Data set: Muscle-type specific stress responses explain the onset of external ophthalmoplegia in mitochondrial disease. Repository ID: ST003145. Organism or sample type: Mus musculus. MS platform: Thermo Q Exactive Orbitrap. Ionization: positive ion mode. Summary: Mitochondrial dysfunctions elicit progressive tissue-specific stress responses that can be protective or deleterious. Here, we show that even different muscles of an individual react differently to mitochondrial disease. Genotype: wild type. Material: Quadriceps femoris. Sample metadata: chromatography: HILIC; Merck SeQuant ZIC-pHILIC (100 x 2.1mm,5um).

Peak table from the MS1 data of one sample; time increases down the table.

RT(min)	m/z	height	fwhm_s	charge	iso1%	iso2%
1.96	327.253	6.5e5	17	-	-	-
1.96	561.332	6.4e5	14	2	68	-
1.96	291.195	6.3e5	19	-	-	-
1.96	333.205	6.2e5	17	-	-	-
1.96	357.170	6.1e5	17	-	-	-
1.96	323.258	5.7e5	16	-	-	-
1.96	390.323	5.5e5	17	-	-	-
1.96	420.332	5.2e5	19	-	-	-
1.96	299.222	5.1e5	14	-	-	-
1.96	316.248	4.7e5	13	-	-	-
1.96	376.318	4.7e5	19	-	-	-
1.96	386.209	4.6e5	12	-	-	-
1.96	440.358	4.0e5	15	-	-	-
1.96	235.206	3.7e5	10	-	-	-
1.96	225.221	2.4e5	9	-	-	-
1.96	69.070	2.4e5	6	-	-	-
1.96	369.183	2.3e5	9	-	-	-
1.98	285.206	1.6e6	10	-	-	-
1.98	302.233	1.4e6	14	-	-	-
1.98	329.269	1.0e6	16	-	-	-
1.98	619.614	1.0e6	14	1	53	-
1.98	315.253	9.2e5	14	-	-	-
1.98	307.189	7.0e5	16	-	-	-
1.98	373.295	6.9e5	12	-	-	-
1.98	243.195	6.4e5	12	-	-	-
1.98	119.049	5.0e5	19	-	-	-
1.98	357.311	4.9e5	19	-	-	-
1.98	423.274	4.8e5	10	-	-	-
1.98	360.274	4.6e5	16	-	-	-
1.98	570.283	4.5e5	12	-	-	-
1.98	336.248	4.5e5	20	-	-	-
1.98	286.274	4.3e5	15	-	-	-
1.98	341.232	3.7e5	13	-	-	-
1.98	383.215	3.5e5	14	-	-	-
1.98	331.248	3.5e5	14	-	-	-
1.98	299.306	3.4e5	10	-	-	-
1.98	343.248	3.4e5	9	-	-	-
1.98	339.216	3.0e5	12	-	-	-
1.98	437.265	2.9e5	10	-	-	-
1.98	329.232	2.9e5	6	-	-	-
